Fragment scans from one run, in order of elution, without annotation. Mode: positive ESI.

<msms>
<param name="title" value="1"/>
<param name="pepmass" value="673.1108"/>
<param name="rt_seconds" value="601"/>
<mz>117.0887 123.0395 137.0555 175.1295 177.0839 181.0796 195.0959 197.0752 209.0744 237.1066 255.1140 311.1418 313.1541 329.1519 341.1480 351.1711 369.1785 389.2415 671.3615 671.4191 671.5399 673.1067</mz>
<ab>25 43 22 16 18 31 28 34 23 21 31 19 25 46 17 16 16 23 16 35 35 999</ab>
</msms>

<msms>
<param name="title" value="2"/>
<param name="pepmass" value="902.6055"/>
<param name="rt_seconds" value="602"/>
<mz>99.0792 117.0893 123.0398 157.1190 175.1294 186.1200 197.0745 233.1700 389.2426 447.2824 505.3270 563.3686 621.4053 622.4094 679.4475 737.4841 795.5260 796.5294 843.8735 844.2132 853.5693 902.6056</mz>
<ab>8 11 13 9 14 14 8 14 15 17 21 18 14 8 17 18 11 7 10 7 9 999</ab>
</msms>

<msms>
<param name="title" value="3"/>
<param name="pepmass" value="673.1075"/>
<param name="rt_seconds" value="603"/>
<mz>123.0384 137.0548 175.1292 181.0788 183.0582 193.0786 195.0951 197.0740 223.0874 237.1044 255.1137 311.1425 329.1521 385.1752 389.2420 405.2295 409.2570 505.3198 563.3661 671.3461 671.5415 673.1061</mz>
<ab>32 19 17 23 14 16 21 22 15 17 22 16 38 22 16 14 14 22 14 14 30 999</ab>
</msms>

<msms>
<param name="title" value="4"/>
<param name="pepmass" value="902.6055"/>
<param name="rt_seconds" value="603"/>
<mz>117.0869 123.0397 157.1166 175.1296 181.0784 186.1199 389.2418 447.2835 505.3246 563.3647 621.4061 679.4503 680.4492 737.4873 738.4898 795.5317 843.5414 843.8779 844.2139 844.5523 853.5641 902.6047</mz>
<ab>16 14 9 12 9 12 14 20 18 20 16 19 9 22 11 13 8 17 16 11 11 999</ab>
</msms>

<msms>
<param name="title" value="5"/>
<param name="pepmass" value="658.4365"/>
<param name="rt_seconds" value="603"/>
<mz>117.0872 123.0395 137.0547 177.0855 181.0806 193.0785 195.0979 197.0740 209.0736 211.0903 223.0893 237.1048 255.1131 267.1157 281.1309 311.1418 313.1559 329.1505 343.1654 447.2860 655.5179 658.4312</mz>
<ab>23 69 25 21 55 23 20 41 31 24 26 32 25 19 22 23 27 56 19 26 22 999</ab>
</msms>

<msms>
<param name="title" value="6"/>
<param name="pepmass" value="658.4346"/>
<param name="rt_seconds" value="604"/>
<mz>121.0601 123.0386 137.0547 157.1193 181.0789 193.0795 195.0941 197.0753 209.0730 223.0888 237.1040 255.1159 295.1445 313.1545 325.1568 329.1493 341.1507 389.2437 403.1826 447.2814 655.5527 658.4306</mz>
<ab>19 61 40 19 37 30 29 33 28 22 40 39 22 26 19 49 28 25 20 25 30 999</ab>
</msms>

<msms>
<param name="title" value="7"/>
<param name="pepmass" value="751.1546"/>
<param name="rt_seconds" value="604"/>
<mz>89.0581 117.0888 123.0400 133.0847 137.0533 147.0982 175.1307 177.1091 181.0785 193.0833 195.0961 197.0751 237.1062 255.1169 323.1393 329.1512 387.1882 397.1757 447.2733 505.3021 749.4836 751.1527</mz>
<ab>14 14 21 22 13 14 12 16 22 15 12 22 13 14 11 16 12 12 15 14 12 999</ab>
</msms>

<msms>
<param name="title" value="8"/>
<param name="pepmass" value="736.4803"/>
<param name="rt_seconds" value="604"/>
<mz>89.0578 117.0885 123.0387 133.0835 137.0546 175.1287 181.0800 193.0800 195.0921 197.0738 209.0752 211.0908 233.1709 255.1153 269.1344 329.1518 387.1877 403.1862 415.1862 733.4528 733.5037 736.4781</mz>
<ab>17 24 26 32 26 17 21 15 18 32 21 15 15 36 13 13 15 17 12 15 15 999</ab>
</msms>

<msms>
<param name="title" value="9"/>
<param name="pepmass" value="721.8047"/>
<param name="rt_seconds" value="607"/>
<mz>117.0883 123.0388 133.0829 137.0538 177.1081 181.0792 183.0611 193.0797 195.0939 197.0738 209.0733 211.0908 223.0898 237.1045 255.1145 329.1493 403.1831 718.9526 719.1974 719.4601 719.7019 721.8029</mz>
<ab>31 49 19 17 15 31 16 16 19 28 20 16 18 27 22 26 15 25 30 37 14 999</ab>
</msms>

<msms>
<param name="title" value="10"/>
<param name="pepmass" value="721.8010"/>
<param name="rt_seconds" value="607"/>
<mz>117.0890 123.0381 123.0766 137.0520 157.1183 175.1276 181.0798 183.0585 193.0767 195.0954 197.0727 209.0741 255.1178 267.1129 269.1298 329.1478 403.1815 447.2815 718.9479 719.1972 719.4498 721.7987</mz>
<ab>20 31 12 15 13 13 29 12 12 13 32 27 13 12 14 21 21 13 15 20 21 999</ab>
</msms>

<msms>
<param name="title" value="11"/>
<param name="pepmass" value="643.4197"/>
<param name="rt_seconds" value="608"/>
<mz>123.0381 137.0542 181.0782 193.0803 195.0949 197.0728 209.0734 223.0880 235.1247 237.1028 251.1184 253.0994 255.1133 295.1442 313.1527 329.1487 341.1476 447.2810 641.2907 641.4858 641.5199 643.4174</mz>
<ab>96 58 46 28 36 49 48 28 27 29 24 40 43 29 28 75 28 25 31 28 31 999</ab>
</msms>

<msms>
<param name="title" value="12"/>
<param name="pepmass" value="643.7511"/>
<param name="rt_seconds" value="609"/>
<mz>123.0376 123.0764 137.0532 179.0613 181.0762 183.0565 193.0769 195.0940 197.0717 209.0728 211.0857 237.1025 255.1127 271.1082 311.1384 323.1364 329.1467 341.1467 345.1440 447.2777 505.3152 643.7486</mz>
<ab>59 20 42 19 41 18 21 24 37 32 22 25 33 17 19 21 66 36 18 23 17 999</ab>
</msms>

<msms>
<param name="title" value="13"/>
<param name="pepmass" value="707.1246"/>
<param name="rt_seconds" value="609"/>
<mz>117.0877 123.0374 133.0825 137.0539 175.1292 179.0619 181.0773 193.0787 195.0940 197.0719 209.0742 211.0874 235.1238 237.1040 251.1154 255.1102 271.1062 329.1477 403.1805 447.2795 705.3452 707.1204</mz>
<ab>24 49 17 15 19 18 21 16 22 35 18 20 15 14 16 19 16 25 16 19 14 999</ab>
</msms>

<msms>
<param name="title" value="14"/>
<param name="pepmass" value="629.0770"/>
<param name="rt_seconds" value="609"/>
<mz>117.0885 123.0378 137.0525 181.0792 183.0546 197.0718 209.0716 237.1009 253.0983 255.1128 311.1324 313.1556 323.1376 325.1518 329.1471 341.1491 447.2777 571.4844 627.3137 627.3867 627.5087 629.0726</mz>
<ab>30 77 53 51 28 45 33 36 28 52 36 30 32 27 68 30 27 30 26 49 65 999</ab>
</msms>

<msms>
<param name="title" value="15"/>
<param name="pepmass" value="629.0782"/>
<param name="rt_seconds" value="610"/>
<mz>117.0879 123.0379 137.0536 181.0781 195.0952 197.0718 209.0737 237.1047 255.1137 311.1384 325.1523 329.1460 389.2430 409.2542 438.2737 447.2809 505.3223 563.3636 621.3997 627.3925 627.5125 629.0765</mz>
<ab>20 52 30 26 36 31 21 19 25 19 23 39 24 17 18 32 30 22 28 20 44 999</ab>
</msms>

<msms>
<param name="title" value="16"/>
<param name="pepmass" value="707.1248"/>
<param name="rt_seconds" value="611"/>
<mz>115.0710 117.0873 123.0371 133.0835 137.0537 175.1268 181.0786 195.0928 197.0720 211.0886 255.1118 329.1497 403.1853 409.2532 410.2480 447.2787 497.3058 505.3163 621.4033 679.4363 705.3634 707.1216</mz>
<ab>13 19 27 12 20 16 20 12 17 12 15 14 11 11 13 14 15 13 12 11 11 999</ab>
</msms>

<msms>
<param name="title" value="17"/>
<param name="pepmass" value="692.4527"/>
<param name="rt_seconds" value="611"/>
<mz>115.0719 117.0876 123.0393 137.0527 157.1170 175.1274 181.0786 193.0786 195.0957 197.0730 209.0733 235.1231 255.1145 313.1524 329.1465 385.1705 387.1898 505.3227 533.3326 689.3491 689.5504 692.4476</mz>
<ab>16 28 52 25 15 20 28 18 19 31 20 15 28 18 51 20 14 16 14 16 16 999</ab>
</msms>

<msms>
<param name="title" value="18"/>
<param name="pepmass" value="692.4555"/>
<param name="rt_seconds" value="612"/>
<mz>117.0883 123.0387 137.0535 157.1187 175.1314 181.0801 197.0746 209.0738 223.0901 237.1059 251.1213 255.1143 267.1157 329.1502 385.1743 387.1933 405.2337 409.2554 447.2888 563.3635 679.4456 692.4523</mz>
<ab>21 38 19 13 14 25 32 21 12 15 17 29 11 37 14 13 14 14 18 12 16 999</ab>
</msms>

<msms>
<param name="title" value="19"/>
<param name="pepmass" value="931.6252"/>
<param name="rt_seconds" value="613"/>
<mz>117.0876 123.0362 157.1192 175.1287 186.1192 206.1329 215.1439 389.2494 447.2814 505.3256 563.3667 564.3676 621.4118 679.4485 737.4867 738.4891 795.5298 796.5275 853.5647 877.8919 929.6469 931.6243</mz>
<ab>21 8 13 15 11 8 9 14 9 15 15 8 17 20 18 7 16 8 8 9 8 999</ab>
</msms>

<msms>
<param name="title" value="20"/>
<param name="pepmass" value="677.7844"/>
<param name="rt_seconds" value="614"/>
<mz>117.0889 123.0401 137.0549 157.1216 181.0814 183.0603 193.0799 197.0738 209.0749 211.0918 235.1257 237.1048 251.1216 253.1017 255.1158 267.1147 329.1517 674.9295 675.1787 675.4293 675.6816 677.7806</mz>
<ab>28 76 37 19 27 20 29 31 25 25 21 22 23 19 25 22 42 52 82 53 39 999</ab>
</msms>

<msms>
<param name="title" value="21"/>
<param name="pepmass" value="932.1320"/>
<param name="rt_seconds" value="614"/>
<mz>117.0907 123.0405 175.1298 186.1200 209.0743 389.2458 447.2844 505.3273 563.3621 621.4091 679.4529 737.4968 738.4933 795.5349 796.5338 853.5607 877.5673 877.8963 878.2362 929.6518 930.6175 932.1304</mz>
<ab>12 8 8 8 8 13 11 13 9 19 21 15 8 9 8 8 7 8 9 7 13 999</ab>
</msms>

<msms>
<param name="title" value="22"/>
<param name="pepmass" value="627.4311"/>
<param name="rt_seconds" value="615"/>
<mz>123.0391 137.0551 175.1282 179.0663 181.0795 193.0809 195.0954 197.0747 209.0734 211.0887 237.1057 251.1233 255.1158 295.1442 323.1404 329.1543 389.2441 447.2856 563.3714 621.4032 624.0259 625.2993</mz>
<ab>674 415 237 276 386 316 325 347 391 274 251 273 364 297 284 510 502 434 410 354 999 421</ab>
</msms>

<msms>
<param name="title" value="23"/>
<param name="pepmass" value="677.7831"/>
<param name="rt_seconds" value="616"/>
<mz>117.0887 123.0405 137.0549 175.1308 181.0800 197.0761 209.0756 211.0901 237.1044 255.1186 271.1092 329.1528 395.2444 419.2514 424.7613 438.2791 447.2845 453.2838 674.9289 675.1831 675.4313 677.7812</mz>
<ab>14 29 20 16 12 28 19 15 14 16 13 25 15 15 14 14 18 13 21 12 24 999</ab>
</msms>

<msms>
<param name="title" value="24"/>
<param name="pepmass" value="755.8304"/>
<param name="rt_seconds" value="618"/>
<mz>99.0795 117.0919 123.0397 133.0849 137.0551 157.1175 177.1094 179.0657 181.0815 195.0963 197.0769 209.0745 211.0906 237.1067 251.1239 253.1020 255.1171 267.1175 329.1511 399.1858 439.2633 755.8290</mz>
<ab>13 11 27 19 23 12 13 10 17 15 22 15 12 15 13 10 16 15 13 12 10 999</ab>
</msms>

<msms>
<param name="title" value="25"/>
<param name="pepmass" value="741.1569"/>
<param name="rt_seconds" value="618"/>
<mz>89.0598 117.0892 123.0405 133.0835 137.0555 175.1316 181.0815 193.0815 197.0745 209.0774 251.1209 255.1177 269.1311 295.1482 311.1447 329.1534 341.1511 343.1696 365.1877 385.1763 739.4744 741.1534</mz>
<ab>12 16 27 12 13 13 16 13 15 15 15 18 12 13 13 13 12 13 12 16 13 999</ab>
</msms>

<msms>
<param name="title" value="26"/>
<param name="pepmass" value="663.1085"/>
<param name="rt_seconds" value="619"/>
<mz>117.0898 123.0396 137.0544 175.1295 179.0998 181.0787 183.0611 193.0799 195.0960 197.0739 209.0744 211.0900 237.1064 255.1175 271.1114 329.1502 345.1430 375.2326 447.2867 460.2923 661.5121 663.1064</mz>
<ab>22 64 33 24 18 21 18 18 24 33 20 18 24 30 18 30 17 23 16 16 16 999</ab>
</msms>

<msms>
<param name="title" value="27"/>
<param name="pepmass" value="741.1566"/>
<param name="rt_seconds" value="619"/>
<mz>99.0787 117.0901 123.0398 133.0846 137.0545 175.1299 181.0803 193.0814 195.0965 197.0744 209.0751 211.0908 223.0916 237.1080 251.1223 255.1173 329.1529 380.2383 403.2435 739.3602 739.4867 741.1534</mz>
<ab>10 23 21 11 17 11 14 12 15 17 14 12 10 14 12 12 12 10 11 16 13 999</ab>
</msms>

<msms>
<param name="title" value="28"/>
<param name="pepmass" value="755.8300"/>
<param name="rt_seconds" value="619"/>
<mz>117.0885 123.0399 133.0835 137.0550 181.0808 197.0753 209.0756 211.0904 223.0908 237.1046 255.1175 267.1158 281.1316 295.1477 323.1449 325.1599 329.1498 341.1532 447.2862 679.4513 753.3727 755.8284</mz>
<ab>18 34 21 19 17 23 19 15 23 13 17 17 12 12 15 12 19 13 13 12 14 999</ab>
</msms>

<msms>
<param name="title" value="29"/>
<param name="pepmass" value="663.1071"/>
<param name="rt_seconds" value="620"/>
<mz>99.0795 123.0397 137.0547 175.1292 181.0807 193.0811 195.0944 197.0743 209.0767 211.0919 255.1173 329.1541 357.1474 389.2462 403.1878 438.2838 447.2873 495.2615 563.3768 621.4078 661.4799 663.1054</mz>
<ab>12 52 25 15 23 18 13 30 21 19 22 27 13 12 14 12 14 14 16 12 15 999</ab>
</msms>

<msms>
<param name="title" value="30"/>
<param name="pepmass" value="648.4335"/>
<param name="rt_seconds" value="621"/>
<mz>123.0406 137.0554 175.1299 195.0959 197.0751 209.0757 255.1174 271.1114 311.1422 325.1573 329.1517 343.1708 351.2178 389.2475 438.2801 447.2860 467.3024 505.3270 563.3659 621.4060 645.5207 648.4312</mz>
<ab>46 20 16 16 28 20 24 17 17 15 49 19 16 21 21 24 19 16 25 18 23 999</ab>
</msms>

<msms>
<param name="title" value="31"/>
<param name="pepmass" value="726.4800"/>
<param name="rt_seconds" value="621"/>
<mz>117.0888 123.0389 137.0555 179.0653 181.0810 183.0591 193.0804 195.0982 197.0760 209.0743 211.0920 249.1045 253.1378 255.1149 311.1405 329.1508 381.1829 389.2463 681.4312 686.4371 722.9529 726.4792</mz>
<ab>17 30 16 12 16 13 13 22 23 15 14 12 13 12 13 25 14 12 12 12 11 999</ab>
</msms>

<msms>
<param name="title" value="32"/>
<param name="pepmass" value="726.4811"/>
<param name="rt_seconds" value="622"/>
<mz>117.0896 123.0405 137.0552 165.0497 181.0803 193.0813 195.0972 197.0760 233.1697 237.1057 251.1226 255.1142 329.1519 369.1841 381.1841 385.1766 389.2441 409.2582 447.2921 468.2905 685.4294 726.4789</mz>
<ab>15 23 13 9 17 17 14 23 14 10 10 14 12 15 11 10 11 9 11 10 11 999</ab>
</msms>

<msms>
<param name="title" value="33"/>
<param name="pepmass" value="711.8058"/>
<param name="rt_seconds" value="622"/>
<mz>117.0891 123.0400 137.0542 181.0809 193.0791 195.0955 197.0760 209.0763 211.0926 223.0897 237.1057 251.1217 255.1168 267.1163 271.1126 283.1138 295.1466 329.1520 369.1822 446.2788 505.3313 711.8032</mz>
<ab>19 58 17 18 19 23 28 31 21 14 19 15 27 17 16 14 15 30 14 15 14 999</ab>
</msms>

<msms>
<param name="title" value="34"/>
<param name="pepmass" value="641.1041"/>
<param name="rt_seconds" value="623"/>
<mz>117.0908 123.0394 175.1301 186.1210 197.0748 211.0898 237.1056 329.1531 331.2048 351.2173 380.2408 389.2439 409.2620 409.7619 438.2817 438.7847 447.2863 467.3031 496.3208 505.3273 563.3660 621.4077</mz>
<ab>424 617 343 343 498 324 329 372 325 374 636 770 852 376 999 395 896 777 611 530 417 346</ab>
</msms>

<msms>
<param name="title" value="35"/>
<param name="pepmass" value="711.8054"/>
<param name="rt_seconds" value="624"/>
<mz>117.0882 123.0398 137.0556 175.1313 181.0818 191.1242 197.0758 209.0756 223.0914 237.1064 255.1154 267.1154 329.1517 369.1816 389.2540 417.2578 446.2762 447.2868 475.2963 505.3310 563.3660 711.8034</mz>
<ab>13 31 19 15 17 11 23 18 13 11 17 13 21 11 11 14 11 12 10 11 15 999</ab>
</msms>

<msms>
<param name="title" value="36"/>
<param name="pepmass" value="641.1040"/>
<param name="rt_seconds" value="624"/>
<mz>117.0908 123.0403 181.0804 195.0964 209.0755 313.1924 329.1527 351.2183 380.2411 389.2464 409.2581 409.7614 438.2825 438.7826 447.2877 467.2997 467.8013 496.3237 505.3265 525.3430 563.3690 621.4077</mz>
<ab>400 700 353 328 377 323 396 592 452 829 875 458 999 500 746 684 393 540 482 325 432 444</ab>
</msms>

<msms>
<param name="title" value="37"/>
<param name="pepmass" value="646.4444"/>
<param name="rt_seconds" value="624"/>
<mz>117.0896 123.0402 181.0819 195.0966 197.0759 211.0912 255.1154 329.1516 351.2183 380.2402 380.7399 389.2431 409.2596 438.2808 447.2875 467.3024 496.3217 505.3280 525.3408 563.3672 621.4101 643.5156</mz>
<ab>582 999 715 420 672 425 412 860 479 691 414 827 663 793 805 607 559 781 443 812 723 617</ab>
</msms>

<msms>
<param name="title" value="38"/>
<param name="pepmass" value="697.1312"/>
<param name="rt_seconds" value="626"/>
<mz>123.0391 137.0545 181.0807 195.0949 197.0769 209.0747 211.0906 223.0905 237.1060 253.1012 255.1180 311.1422 329.1508 337.1590 341.1480 369.1828 383.1626 409.2564 447.2887 453.2874 679.4507 697.1283</mz>
<ab>34 23 26 18 33 15 20 14 17 15 23 13 23 14 13 16 14 16 14 15 16 999</ab>
</msms>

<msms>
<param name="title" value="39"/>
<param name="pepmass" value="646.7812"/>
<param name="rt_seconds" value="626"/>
<mz>123.0412 137.0557 181.0826 195.0961 197.0757 211.0910 255.1178 329.1527 341.1505 343.1695 380.2423 389.2436 409.2594 438.2819 438.7843 447.2857 467.3023 496.3192 505.3304 563.3707 621.4072 643.5367</mz>
<ab>672 480 504 543 708 439 444 999 371 334 363 689 473 397 349 753 417 375 635 497 561 330</ab>
</msms>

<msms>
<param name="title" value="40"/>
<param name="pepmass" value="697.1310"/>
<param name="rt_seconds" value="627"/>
<mz>117.0888 123.0391 137.0554 175.1299 181.0819 195.0971 197.0758 209.0768 211.0905 223.0904 237.1057 255.1144 269.1313 329.1498 337.1596 351.2227 389.2466 424.2647 447.2852 563.3676 695.3318 697.1296</mz>
<ab>13 24 26 11 13 16 14 14 14 12 12 16 10 12 10 12 13 15 16 15 10 999</ab>
</msms>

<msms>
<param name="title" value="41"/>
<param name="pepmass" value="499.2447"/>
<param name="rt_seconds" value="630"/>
<mz>121.0609 123.0403 137.0543 177.0865 179.1015 181.0799 193.0803 195.0961 197.0752 209.0756 223.0909 235.1269 237.1075 239.0865 251.1216 255.1164 295.1502 309.1607 311.1422 369.1818 497.2621 499.2435</mz>
<ab>235 999 437 334 331 591 366 479 398 255 253 282 551 249 235 526 342 261 268 254 235 312</ab>
</msms>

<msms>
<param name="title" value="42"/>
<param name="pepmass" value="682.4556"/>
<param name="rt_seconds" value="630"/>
<mz>117.0886 123.0401 137.0551 181.0815 193.0807 195.0980 197.0763 209.0741 211.0908 235.1252 237.1066 251.1215 255.1173 323.1428 329.1516 375.2246 409.2607 438.2840 447.2862 679.1858 679.4495 682.4539</mz>
<ab>14 48 28 25 15 17 24 28 16 17 28 29 18 19 20 15 15 16 14 13 30 999</ab>
</msms>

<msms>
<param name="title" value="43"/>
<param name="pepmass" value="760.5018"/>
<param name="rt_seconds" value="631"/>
<mz>123.0408 133.0830 137.0549 177.1088 181.0806 193.0801 195.0962 197.0745 209.0767 211.0910 221.1100 237.1048 253.1027 255.1179 267.1165 329.1534 369.1824 385.1756 425.2077 757.3830 757.5879 760.5029</mz>
<ab>27 12 20 13 16 11 19 16 19 17 12 13 10 32 12 14 14 12 10 13 12 999</ab>
</msms>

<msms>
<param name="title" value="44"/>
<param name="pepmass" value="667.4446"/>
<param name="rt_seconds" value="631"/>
<mz>117.0889 123.0395 137.0551 177.0857 181.0808 193.0816 197.0757 209.0767 223.0950 235.1263 237.1083 253.1022 255.1185 295.1468 329.1544 389.2446 409.2587 438.2828 447.2867 505.3260 563.3716 667.4437</mz>
<ab>20 53 26 18 24 18 30 18 19 25 17 18 21 18 34 29 26 18 33 27 22 999</ab>
</msms>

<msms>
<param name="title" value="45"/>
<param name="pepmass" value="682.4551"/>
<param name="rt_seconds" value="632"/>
<mz>123.0399 137.0558 181.0810 193.0808 195.0965 197.0755 209.0776 223.0912 237.1057 251.1208 253.1032 255.1169 265.0993 267.1181 329.1512 389.2485 409.2649 447.2852 489.3152 678.9365 679.4432 682.4542</mz>
<ab>44 38 16 14 20 25 14 17 16 15 14 18 12 13 24 13 16 15 13 12 19 999</ab>
</msms>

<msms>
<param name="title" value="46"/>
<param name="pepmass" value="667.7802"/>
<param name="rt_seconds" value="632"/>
<mz>117.0914 123.0403 137.0563 175.1295 181.0811 197.0747 209.0750 223.0916 237.1060 255.1168 311.1430 329.1516 389.2441 409.2601 438.2834 447.2880 467.3064 496.3251 505.3311 525.3477 621.4130 667.7789</mz>
<ab>14 18 13 14 16 20 16 17 27 16 14 14 15 17 23 21 13 12 22 13 13 999</ab>
</msms>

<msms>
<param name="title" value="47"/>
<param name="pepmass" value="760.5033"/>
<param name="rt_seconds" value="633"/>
<mz>89.0599 117.0885 123.0396 133.0840 137.0553 181.0829 193.0800 195.0964 197.0766 209.0775 237.1059 253.1009 255.1141 329.1556 385.1753 387.1959 403.1873 403.2427 432.2700 519.3259 757.6185 760.5032</mz>
<ab>12 13 35 13 17 14 14 18 20 13 14 16 15 11 11 12 10 12 10 10 16 999</ab>
</msms>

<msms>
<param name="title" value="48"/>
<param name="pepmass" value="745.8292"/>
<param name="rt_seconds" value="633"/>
<mz>123.0404 137.0552 175.1308 181.0818 193.0818 195.0976 197.0752 209.0743 223.0926 233.1703 235.1277 237.1078 251.1227 253.1060 255.1172 329.1535 385.1768 387.1977 563.3656 737.4913 743.6074 745.8273</mz>
<ab>29 24 12 24 13 18 25 10 11 10 11 14 14 11 19 27 13 15 10 11 15 999</ab>
</msms>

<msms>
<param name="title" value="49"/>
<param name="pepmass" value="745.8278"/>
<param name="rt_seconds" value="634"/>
<mz>117.0893 123.0407 137.0551 181.0796 193.0823 195.0944 197.0748 209.0764 221.1112 223.0934 237.1055 251.1194 255.1177 311.1418 329.1520 369.1829 387.1920 389.2438 399.1912 403.1834 743.5960 745.8271</mz>
<ab>12 28 14 16 9 12 24 15 10 9 21 9 24 9 16 9 15 10 9 12 18 999</ab>
</msms>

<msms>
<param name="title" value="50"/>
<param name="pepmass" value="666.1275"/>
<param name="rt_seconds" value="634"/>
<mz>117.0892 123.0402 137.0557 175.1303 181.0804 197.0769 255.1160 313.1924 329.1519 351.2176 380.2392 389.2467 409.2610 438.2823 438.7830 447.2883 467.3042 467.8029 496.3220 505.3300 563.3687 621.4097</mz>
<ab>454 681 407 393 404 353 358 354 877 350 555 588 560 635 397 999 781 356 574 835 613 750</ab>
</msms>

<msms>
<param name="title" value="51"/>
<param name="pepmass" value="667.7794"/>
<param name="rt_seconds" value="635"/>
<mz>117.0891 123.0409 137.0551 181.0810 209.0756 313.1965 329.1530 351.2202 380.2400 389.2463 409.2651 438.2813 438.7841 447.2875 467.3048 496.3237 496.8264 505.3285 525.3416 563.3696 621.4109 667.7797</mz>
<ab>10 13 7 8 8 9 9 8 16 17 14 17 9 20 18 13 8 12 9 9 14 999</ab>
</msms>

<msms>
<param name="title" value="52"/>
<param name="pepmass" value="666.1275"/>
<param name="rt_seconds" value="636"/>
<mz>117.0906 123.0399 181.0807 197.0753 211.0922 295.1468 371.2341 380.2387 389.2475 409.2633 409.7668 438.2813 438.7840 447.2879 467.3031 467.8044 496.3217 496.8267 505.3271 525.3407 563.3685 621.4116</mz>
<ab>351 659 390 467 341 322 379 474 487 967 330 706 334 999 703 367 635 367 781 605 547 813</ab>
</msms>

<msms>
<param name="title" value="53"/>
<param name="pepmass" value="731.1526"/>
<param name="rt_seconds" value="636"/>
<mz>123.0395 137.0559 181.0809 195.0956 197.0762 209.0748 237.1064 251.1227 255.1172 311.1431 329.1532 341.1522 385.1801 387.1956 388.2372 389.2468 417.2575 504.3250 533.3431 727.6111 729.5921 731.1517</mz>
<ab>28 16 17 16 18 13 12 10 17 11 15 12 13 12 14 13 11 10 10 13 18 999</ab>
</msms>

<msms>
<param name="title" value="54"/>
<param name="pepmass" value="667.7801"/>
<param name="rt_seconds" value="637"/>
<mz>117.0887 123.0400 137.0554 181.0815 197.0769 313.1949 331.2056 351.2194 380.2400 389.2473 409.2601 409.7630 438.2829 438.7860 447.2873 467.3022 496.3260 505.3305 525.3443 563.3688 621.4114 667.7799</mz>
<ab>11 14 7 8 8 7 9 11 13 12 16 7 16 8 21 18 11 16 6 15 17 999</ab>
</msms>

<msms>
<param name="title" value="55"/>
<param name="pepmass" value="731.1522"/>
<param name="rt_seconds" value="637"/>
<mz>123.0407 137.0553 175.1309 181.0811 193.0824 195.0965 197.0766 209.0731 237.1076 255.1174 313.1615 329.1547 369.1854 385.1787 387.1920 389.2489 409.2555 417.2618 427.2211 727.6040 729.5977 731.1519</mz>
<ab>26 13 10 17 11 12 13 10 10 14 10 15 12 10 10 10 10 10 10 12 20 999</ab>
</msms>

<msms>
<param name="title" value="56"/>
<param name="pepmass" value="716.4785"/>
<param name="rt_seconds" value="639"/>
<mz>123.0403 137.0564 179.0663 181.0808 193.0800 195.0977 197.0746 209.0762 235.1259 251.1219 255.1185 313.1586 329.1543 369.1803 385.1747 409.2607 667.4437 667.7808 668.1126 713.5942 714.9554 716.4777</mz>
<ab>43 13 12 19 18 13 23 16 12 17 15 14 19 17 14 14 12 19 18 17 17 999</ab>
</msms>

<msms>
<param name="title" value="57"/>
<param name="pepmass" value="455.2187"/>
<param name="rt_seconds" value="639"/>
<mz>123.0397 137.0562 163.0709 165.0493 165.0851 179.0668 179.1014 181.0811 193.0824 195.0977 197.0776 209.0763 221.1116 223.0911 235.1264 237.1067 249.1057 251.1224 255.1181 267.1181 325.1577 453.2333</mz>
<ab>999 363 203 191 171 247 233 446 419 319 297 810 244 247 208 376 175 277 330 381 298 226</ab>
</msms>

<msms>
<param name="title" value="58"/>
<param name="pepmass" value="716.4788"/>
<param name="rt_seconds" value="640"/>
<mz>123.0413 137.0554 181.0804 183.0616 193.0824 195.0966 197.0748 209.0750 223.0892 251.1216 255.1180 271.1118 295.1491 313.1576 329.1552 341.1526 369.1833 409.2605 424.2689 453.2860 713.5966 716.4771</mz>
<ab>31 16 18 11 12 14 16 17 13 11 19 12 14 14 15 13 13 13 11 14 23 999</ab>
</msms>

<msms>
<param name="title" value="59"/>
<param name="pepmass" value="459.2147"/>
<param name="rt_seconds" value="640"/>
<mz>123.0403 137.0556 138.0623 179.0650 181.0811 183.0604 193.0814 195.0979 197.0764 209.0761 211.0915 223.0923 237.1076 253.0998 255.1186 267.1158 269.1320 271.1106 329.1513 457.3119 457.3399 459.2174</mz>
<ab>999 489 212 254 378 383 237 307 694 278 166 183 176 298 829 169 470 169 305 215 218 254</ab>
</msms>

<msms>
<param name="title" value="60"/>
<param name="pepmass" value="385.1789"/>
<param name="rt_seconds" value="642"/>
<mz>121.0609 123.0397 135.0766 137.0562 138.0617 163.0709 179.0652 179.1039 181.0813 183.0600 193.0806 195.0952 197.0746 209.0758 221.1152 223.0913 225.0669 237.1063 255.1168 256.1183 295.1475 383.1652</mz>
<ab>269 445 76 224 193 175 160 167 352 483 91 179 278 155 105 141 89 233 999 84 102 82</ab>
</msms>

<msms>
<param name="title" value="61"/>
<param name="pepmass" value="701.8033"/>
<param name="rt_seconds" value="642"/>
<mz>117.0895 123.0399 137.0564 181.0813 183.0599 193.0816 195.0968 197.0754 209.0762 211.0908 237.1058 253.1034 255.1180 329.1537 341.1510 385.1790 399.1931 467.3061 698.6430 699.3392 699.6066 701.8032</mz>
<ab>16 49 37 34 18 18 24 24 23 20 21 19 34 46 22 17 17 16 22 21 38 999</ab>
</msms>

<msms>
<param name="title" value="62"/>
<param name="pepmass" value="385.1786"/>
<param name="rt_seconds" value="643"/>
<mz>121.0616 123.0402 125.0182 137.0557 138.0627 163.0702 165.0496 179.0671 179.1022 181.0821 183.0593 193.0823 195.0965 197.0773 223.0910 225.0695 237.1085 251.1250 253.0990 255.1162 383.1958 385.1776</mz>
<ab>315 594 234 260 296 138 152 176 205 361 668 137 170 287 228 151 205 135 192 999 153 104</ab>
</msms>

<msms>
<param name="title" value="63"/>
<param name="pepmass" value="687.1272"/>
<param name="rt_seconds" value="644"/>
<mz>123.0391 137.0561 181.0818 195.0956 197.0756 209.0754 255.1163 311.1439 329.1530 369.1830 381.1868 385.1808 389.2471 409.2613 438.2793 447.2903 467.2998 505.3287 685.3614 685.4258 685.5677 687.1265</mz>
<ab>32 28 23 18 19 20 29 21 37 16 16 14 22 19 22 22 15 15 15 37 29 999</ab>
</msms>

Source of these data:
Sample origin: Mus musculus
Mass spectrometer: maXis
Preparation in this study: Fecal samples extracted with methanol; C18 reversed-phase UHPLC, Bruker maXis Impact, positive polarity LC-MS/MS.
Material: feces
Extract: methanol
Method: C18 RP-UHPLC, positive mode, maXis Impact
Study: SEED Mouse Fecal
